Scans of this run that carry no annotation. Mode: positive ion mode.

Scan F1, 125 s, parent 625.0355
+++ > 33 %: [622.028]
++ 8–33 %: [623.030, 540.004]
+ ≤ 8 %: [477.987]

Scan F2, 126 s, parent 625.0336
+++ > 33 %: [622.028]
++ 8–33 %: [623.030, 540.004]
+ ≤ 8 %: [477.988, 558.014]

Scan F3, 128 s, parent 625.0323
+++ > 33 %: [622.028]
++ 8–33 %: [623.030, 540.004]
+ ≤ 8 %: [477.988, 558.014]

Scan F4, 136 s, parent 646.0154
+++ > 33 %: [644.010]
++ 8–33 %: [195.087, 511.321, 146.018, 222.884, 319.045, 400.009, 254.961, 331.238, 303.081, 177.053, 258.903, 487.149, 508.242, 615.967, 572.639, 646.008, 347.914]

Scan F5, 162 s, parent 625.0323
+++ > 33 %: [622.028]
++ 8–33 %: [623.030, 540.003]
+ ≤ 8 %: [477.986, 558.015, 393.969]

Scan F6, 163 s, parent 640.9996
+++ > 33 %: [602.019, 603.019]
++ 8–33 %: [637.954, 298.983, 194.003, 369.757, 618.070, 267.997, 110.069, 240.148, 569.617, 256.127, 309.954, 530.757, 578.652, 211.143, 239.080, 312.032]

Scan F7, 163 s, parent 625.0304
+++ > 33 %: [622.028]
++ 8–33 %: [623.030, 540.004]
+ ≤ 8 %: [558.014, 477.988]

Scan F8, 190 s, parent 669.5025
+++ > 33 %: [622.026]
++ 8–33 %: [110.069, 539.999, 623.032, 230.116, 129.100, 622.094, 211.149, 558.002, 314.172, 604.663, 547.302, 477.982, 112.108, 252.909, 281.105, 353.195, 280.192]

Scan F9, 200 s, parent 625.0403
+++ > 33 %: [622.028]
++ 8–33 %: [623.030, 540.005]
+ ≤ 8 %: [477.987, 558.014]

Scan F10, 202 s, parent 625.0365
+++ > 33 %: [622.028]
++ 8–33 %: [623.030, 540.005]
+ ≤ 8 %: [477.987, 558.015]

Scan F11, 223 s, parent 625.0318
+++ > 33 %: [622.028]
++ 8–33 %: [623.031, 540.004]
+ ≤ 8 %: [477.989, 558.015, 393.969, 541.007]

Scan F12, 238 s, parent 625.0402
+++ > 33 %: [622.028, 623.030]
++ 8–33 %: [540.005]
+ ≤ 8 %: [477.987, 393.968, 558.015]

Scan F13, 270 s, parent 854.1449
+++ > 33 %: [644.009, 645.021, 230.109]
++ 8–33 %: [183.142, 198.124, 354.197, 567.201, 169.127, 514.725, 600.263, 245.139, 424.705, 224.880, 287.796, 547.790, 823.410, 113.118, 246.149]

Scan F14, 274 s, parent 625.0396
+++ > 33 %: [622.028, 623.030]
++ 8–33 %: [540.004]
+ ≤ 8 %: [477.987, 393.969, 558.014]

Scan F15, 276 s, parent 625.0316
+++ > 33 %: [622.028, 623.030]
++ 8–33 %: [540.004]
+ ≤ 8 %: [477.988, 541.007, 558.014]

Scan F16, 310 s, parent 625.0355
+++ > 33 %: [622.028, 623.030]
++ 8–33 %: [540.004]
+ ≤ 8 %: [477.988, 558.014, 393.970, 541.008, 475.992]

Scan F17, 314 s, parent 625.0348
+++ > 33 %: [622.028]
++ 8–33 %: [623.030, 540.004]
+ ≤ 8 %: [477.987, 558.014, 393.969]

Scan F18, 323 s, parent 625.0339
+++ > 33 %: [622.028]
++ 8–33 %: [623.031, 540.005]
+ ≤ 8 %: [477.987, 393.968, 558.016]

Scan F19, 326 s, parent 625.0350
+++ > 33 %: [622.028]
++ 8–33 %: [623.030, 540.005]
+ ≤ 8 %: [477.986, 558.014]

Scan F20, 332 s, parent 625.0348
+++ > 33 %: [622.028]
++ 8–33 %: [623.031, 540.004]
+ ≤ 8 %: [477.988, 558.015, 475.993, 393.968]

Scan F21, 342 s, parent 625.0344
+++ > 33 %: [622.028]
++ 8–33 %: [623.030, 540.004]
+ ≤ 8 %: [558.014, 477.988, 393.970]

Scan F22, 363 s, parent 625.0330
+++ > 33 %: [622.029, 623.030]
++ 8–33 %: [540.004]
+ ≤ 8 %: [477.987, 558.015, 541.007, 475.992, 455.986]

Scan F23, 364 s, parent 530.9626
+++ > 33 %: [256.228, 159.091, 120.080, 248.141, 277.111, 183.116, 242.212]
++ 8–33 %: [238.216, 86.094, 231.114, 219.137, 160.089, 245.128, 377.185, 149.134, 459.234, 431.216, 246.121]

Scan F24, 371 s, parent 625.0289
+++ > 33 %: [622.029, 623.031]
++ 8–33 %: [540.005]
+ ≤ 8 %: [558.014, 477.986, 455.987, 475.992, 393.970]

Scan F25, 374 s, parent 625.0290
+++ > 33 %: [622.029, 623.031]
++ 8–33 %: [540.005]
+ ≤ 8 %: [477.988, 558.014, 541.006, 475.992]

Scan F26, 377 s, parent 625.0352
+++ > 33 %: [622.028, 623.031]
++ 8–33 %: [540.005]
+ ≤ 8 %: [477.988, 558.015, 393.970]

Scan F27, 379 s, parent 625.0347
+++ > 33 %: [622.029, 623.031]
++ 8–33 %: [540.004, 477.989]
+ ≤ 8 %: [558.016, 541.006]

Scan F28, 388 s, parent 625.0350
+++ > 33 %: [622.028, 623.030]
++ 8–33 %: [540.004]
+ ≤ 8 %: [477.988, 558.015, 393.968, 475.993, 455.987]

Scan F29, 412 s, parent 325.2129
+++ > 33 %: [325.215]
++ 8–33 %: [323.163, 109.102, 81.070, 186.101, 285.176, 197.100, 323.196, 131.085, 198.103, 156.074, 257.141, 166.096, 239.173, 119.087, 140.070, 153.091, 122.064]

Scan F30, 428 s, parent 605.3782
+++ > 33 %: [327.229, 301.139, 325.214]
++ 8–33 %: [328.233, 326.213, 252.145, 226.113, 329.208, 302.143, 327.181, 343.219, 72.030, 374.036, 193.093, 317.198, 371.224, 341.166, 345.234]

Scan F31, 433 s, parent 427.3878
+++ > 33 %: [324.324]
++ 8–33 %: [325.327, 281.185, 174.894, 138.094, 278.011, 264.107, 358.218, 230.016, 239.038, 328.022, 371.197]
+ ≤ 8 %: [46.025, 223.208, 212.063, 328.808, 150.105, 375.250]

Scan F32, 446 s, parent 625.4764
+++ > 33 %: [622.029, 623.031]
++ 8–33 %: [540.006, 477.987, 327.227]
+ ≤ 8 %: [541.007, 393.970, 558.016, 475.991]

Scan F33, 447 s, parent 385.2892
+++ > 33 %: [385.291, 327.225]
++ 8–33 %: [80.053, 159.075, 223.033, 82.070, 174.014, 217.086, 176.068, 93.038, 202.160, 276.161, 297.309, 327.181, 253.036, 293.054, 256.093, 175.030]

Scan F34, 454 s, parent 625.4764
+++ > 33 %: [622.027, 623.031]
++ 8–33 %: [540.004, 327.228]
+ ≤ 8 %: [477.986, 541.009, 455.986, 393.969]

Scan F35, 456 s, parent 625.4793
+++ > 33 %: [622.028, 623.032]
++ 8–33 %: [540.005]
+ ≤ 8 %: [477.987, 541.005, 558.011, 327.228, 475.995, 455.988]

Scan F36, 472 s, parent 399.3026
+++ > 33 %: [399.306]
++ 8–33 %: [115.960, 375.086, 153.042, 213.054, 291.969, 164.109, 391.948, 285.210, 87.044, 266.935, 229.055, 252.097, 331.951, 312.300, 241.123, 241.160, 311.941]

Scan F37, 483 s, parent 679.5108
+++ > 33 %: [351.250]
++ 8–33 %: [352.251, 305.242, 349.272]
+ ≤ 8 %: [353.254, 349.233]

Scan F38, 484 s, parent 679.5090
+++ > 33 %: [351.250]
++ 8–33 %: [352.251, 305.247]
+ ≤ 8 %: [353.252, 677.475, 349.272]

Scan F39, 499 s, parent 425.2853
+++ > 33 %: [425.287]
++ 8–33 %: [164.932]
+ ≤ 8 %: [143.012, 355.196, 209.035, 163.143, 340.957, 111.075, 362.971, 423.268, 287.133, 84.042, 157.029, 174.994, 338.213, 187.021, 234.913, 267.110]

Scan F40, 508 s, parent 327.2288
+++ > 33 %: [327.228]
++ 8–33 %: [164.063, 93.071, 325.249, 86.094, 94.065, 137.087, 91.057, 96.092, 150.028, 147.045, 202.899, 212.202, 185.128, 268.108, 95.086, 141.067, 191.993]

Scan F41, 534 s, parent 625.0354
+++ > 33 %: [622.028, 623.030]
++ 8–33 %: [540.004]
+ ≤ 8 %: [558.015, 477.990, 475.992, 541.006, 393.970]

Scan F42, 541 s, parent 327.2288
+++ > 33 %: [327.226]
++ 8–33 %: [325.209, 121.102, 193.107, 219.883, 87.082, 93.072, 153.093, 96.087, 284.323, 134.103]
+ ≤ 8 %: [284.139, 127.105, 222.876, 297.216, 109.102, 162.879, 209.190]

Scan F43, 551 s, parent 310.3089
+++ > 33 %: [310.307]
++ 8–33 %: [142.124, 152.153, 150.061, 256.264, 128.107, 294.126, 137.124, 182.877, 273.883, 276.204, 255.120, 218.859, 150.103, 165.093, 141.095, 254.860, 209.115]

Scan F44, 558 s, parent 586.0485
+++ > 33 %: [558.013]
++ 8–33 %: [586.044, 475.989, 393.967, 478.987, 331.968, 287.235, 269.946, 560.001, 87.040, 232.918, 158.054, 584.378, 312.112, 427.239, 257.028, 270.914, 122.999]

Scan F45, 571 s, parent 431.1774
+++ > 33 %: [431.175]
++ 8–33 %: [416.149]
+ ≤ 8 %: [415.142, 197.133, 417.151, 413.955, 319.158, 428.148, 98.983, 85.104, 378.326, 428.980, 120.032, 201.135, 275.101, 415.214, 133.092, 251.050]

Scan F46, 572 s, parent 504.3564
+++ > 33 %: [347.175, 235.052, 403.235, 348.177]
++ 8–33 %: [291.111, 501.363, 459.299, 292.117, 218.208, 459.331, 82.992, 124.084, 123.054, 138.098, 155.022, 197.082, 335.156, 365.189]

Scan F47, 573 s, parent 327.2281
+++ > 33 %: [327.225]
++ 8–33 %: [325.211, 284.297, 325.326, 256.260, 215.880, 242.136, 97.104, 109.064, 149.021, 123.116, 142.126, 120.960, 286.220, 197.130, 225.092, 176.150, 135.117]

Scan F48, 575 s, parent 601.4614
+++ > 33 %: [601.462]
+ ≤ 8 %: [327.226, 558.021, 301.139, 558.986, 335.122, 211.109, 162.912, 325.238, 123.085, 167.122, 266.168, 328.216, 339.658, 284.829, 267.074, 271.166, 426.259]

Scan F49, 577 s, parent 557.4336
+++ > 33 %: [557.436]
+ ≤ 8 %: [416.880, 262.133, 134.047, 157.064, 107.081, 157.101, 418.367, 554.963, 291.083, 303.215, 351.098, 184.890, 423.775, 215.983, 279.049, 303.171, 330.908]

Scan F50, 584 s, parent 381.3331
+++ > 33 %: [381.332]
++ 8–33 %: [161.133, 230.112, 98.987, 205.160, 117.011, 340.193, 214.255, 170.200, 137.136, 121.106, 135.117, 172.985, 208.107, 319.694, 101.039, 159.115, 170.106]

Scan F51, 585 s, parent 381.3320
+++ > 33 %: [381.330]
++ 8–33 %: [95.086, 237.157, 277.077, 346.247, 107.085, 127.091, 159.080, 333.107, 121.102, 153.054, 214.263, 339.112, 137.100, 163.145, 86.059, 312.359, 208.030]

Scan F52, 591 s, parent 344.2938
+++ > 33 %: [344.293]
++ 8–33 %: [229.076, 328.259, 124.082]
+ ≤ 8 %: [305.254, 233.158, 163.151, 117.072, 123.083, 173.128, 282.122, 182.101, 297.137, 185.130, 272.198, 83.085, 111.117, 213.129]

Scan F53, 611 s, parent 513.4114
+++ > 33 %: [513.411]
++ 8–33 %: [408.786, 469.323, 133.090, 266.207, 426.795, 102.092, 469.064, 179.042, 229.190, 175.059, 185.131, 297.216, 172.118, 205.121, 283.260]
+ ≤ 8 %: [166.083, 237.131]

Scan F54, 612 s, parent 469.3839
+++ > 33 %: [469.381]
++ 8–33 %: [467.365, 133.087]
+ ≤ 8 %: [143.969, 151.100, 389.335, 180.981, 273.032, 383.276, 303.205, 247.132, 330.265, 115.076, 351.832, 374.670, 425.324, 113.127, 139.001]

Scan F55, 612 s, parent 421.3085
+++ > 33 %: [421.307]
++ 8–33 %: [365.247]
+ ≤ 8 %: [309.183, 321.146, 366.249, 149.024, 213.978, 310.188, 322.138, 211.147, 212.193, 183.805, 305.272, 173.009, 209.043, 275.187, 374.339, 367.315]

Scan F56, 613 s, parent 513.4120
+++ > 33 %: [513.406]
++ 8–33 %: [190.897]
+ ≤ 8 %: [301.191, 271.120, 233.149, 183.162, 181.951, 137.138, 149.971, 199.105, 489.793, 142.964, 119.085, 283.253, 355.027, 343.250, 511.838, 284.273]

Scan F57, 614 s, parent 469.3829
+++ > 33 %: [469.384]
++ 8–33 %: [180.992]
+ ≤ 8 %: [91.054, 467.559, 118.078, 169.166, 298.276, 430.059, 194.956, 213.182, 185.150, 367.182, 467.302, 199.116, 277.067, 376.258, 95.085, 147.117]

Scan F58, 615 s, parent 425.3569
+++ > 33 %: [425.358]
++ 8–33 %: [423.309, 109.062, 422.299, 166.167, 109.104, 378.086, 129.071, 133.005, 273.219, 189.172, 203.026, 360.158, 95.083, 203.128, 313.111, 189.008, 195.118]

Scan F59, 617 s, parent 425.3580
+++ > 33 %: [425.356]
++ 8–33 %: [171.116, 180.989, 109.102, 422.315, 377.345, 271.147, 423.186]
+ ≤ 8 %: [125.093, 196.093, 97.029, 135.118, 155.067, 214.053, 297.182, 127.073, 409.394, 211.139]

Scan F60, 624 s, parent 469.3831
+++ > 33 %: [469.382]
+ ≤ 8 %: [194.119, 173.100, 111.071, 271.101, 154.081, 186.103, 113.101, 135.111, 170.108, 232.943, 424.246, 187.105, 302.140, 243.285, 467.365, 284.119, 351.147]

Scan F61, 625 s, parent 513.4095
+++ > 33 %: [513.409]
++ 8–33 %: [287.159, 139.128, 367.155, 475.835, 302.144]
+ ≤ 8 %: [283.271, 289.794, 233.790, 343.222, 237.108, 256.271, 257.261, 336.807, 338.205, 230.933, 260.934, 409.249]

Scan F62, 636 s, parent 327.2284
+++ > 33 %: [327.228]
++ 8–33 %: [325.211, 235.896]
+ ≤ 8 %: [95.087, 118.969, 246.901, 234.904, 98.961, 158.964, 163.150, 98.984, 213.211, 232.871, 283.091, 279.238, 110.097, 215.119, 160.087]

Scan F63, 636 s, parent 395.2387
+++ > 33 %: [233.128, 211.148, 140.994, 134.095, 322.254, 303.230, 149.031, 349.233, 116.973, 149.091, 323.248, 316.161, 199.156, 321.246, 193.123, 346.236, 149.067, 168.921]

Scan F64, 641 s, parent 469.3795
+++ > 33 %: [469.384]
++ 8–33 %: [287.177]
+ ≤ 8 %: [243.048, 467.419, 341.173, 423.383, 104.969, 146.905, 467.271, 187.007, 160.090, 339.188, 143.000, 399.969, 270.931, 335.154, 185.007, 204.024]

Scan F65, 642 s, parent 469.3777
+++ > 33 %: [469.383]
++ 8–33 %: [201.020, 466.528, 287.177]
+ ≤ 8 %: [157.036, 176.984, 341.158, 173.970, 221.075, 203.029, 104.971, 135.125, 169.104, 343.221, 90.977, 337.146, 154.976, 241.274]

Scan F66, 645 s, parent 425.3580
+++ > 33 %: [425.356]
++ 8–33 %: [173.008, 174.996, 199.023, 185.005, 201.026, 165.032, 199.003, 132.085, 281.115, 152.968, 359.201, 158.975, 179.183, 269.076, 109.096, 203.029, 160.989]

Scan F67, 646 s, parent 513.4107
+++ > 33 %: [513.412]
++ 8–33 %: [470.385, 256.259, 102.091, 469.367, 283.266, 287.175, 367.118]
+ ≤ 8 %: [467.306, 162.975, 198.103, 347.165, 453.784, 254.251, 353.161, 163.079, 204.001, 273.781]

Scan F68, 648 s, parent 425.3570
+++ > 33 %: [425.360]
++ 8–33 %: [189.002, 160.986, 184.986, 174.992, 173.010, 185.011, 170.995, 116.986, 164.995, 157.012, 201.017, 341.196, 261.114, 127.053, 158.972, 145.014, 338.187]

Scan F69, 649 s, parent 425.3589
+++ > 33 %: [425.358]
++ 8–33 %: [359.190, 174.991, 189.004, 152.996, 255.092, 153.025, 327.234, 367.255, 243.088, 181.058, 185.011, 200.015, 170.992, 175.989, 355.174, 81.070, 184.982]

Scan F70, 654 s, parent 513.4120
+++ > 33 %: [513.408]
++ 8–33 %: [470.380, 283.260, 469.376, 511.052, 337.011, 257.261, 140.998, 142.134, 180.068, 88.075, 188.083, 269.098, 375.290, 198.075, 252.931, 350.875, 190.906]

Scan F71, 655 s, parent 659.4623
+++ > 33 %: [659.460]
++ 8–33 %: [491.280]
+ ≤ 8 %: [419.261, 198.979, 266.172, 279.013, 133.085, 239.105, 655.400, 321.232, 387.197, 262.220, 453.229, 91.055, 189.009, 189.142, 331.184, 445.887]

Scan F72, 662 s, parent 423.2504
+++ > 33 %: [174.989, 185.011, 359.210, 187.004, 176.983, 189.005, 173.003, 201.028, 156.991, 142.999, 181.050, 173.008, 165.023, 158.996, 213.041, 184.982, 170.992, 341.202]

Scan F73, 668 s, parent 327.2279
+++ > 33 %: [327.227]
++ 8–33 %: [215.888, 192.871, 220.866, 325.212, 261.891, 233.900, 243.884, 235.894, 238.874, 115.963, 117.960, 217.886, 283.195, 204.873, 245.878, 202.036, 234.897]

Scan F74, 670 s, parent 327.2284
+++ > 33 %: [327.226]
++ 8–33 %: [215.888, 233.899, 116.973, 325.216, 115.962, 230.867, 192.874, 235.901, 220.864, 244.886, 202.874, 228.894, 240.877, 210.884]
+ ≤ 8 %: [261.897, 232.863, 246.886]

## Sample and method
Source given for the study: environmental samples
Acquired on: maXis
Preparation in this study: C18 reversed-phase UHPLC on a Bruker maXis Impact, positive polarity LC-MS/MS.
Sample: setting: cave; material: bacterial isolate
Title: Cave Bacteria Metabolic Profiling
Keywords: Cave Bacteria
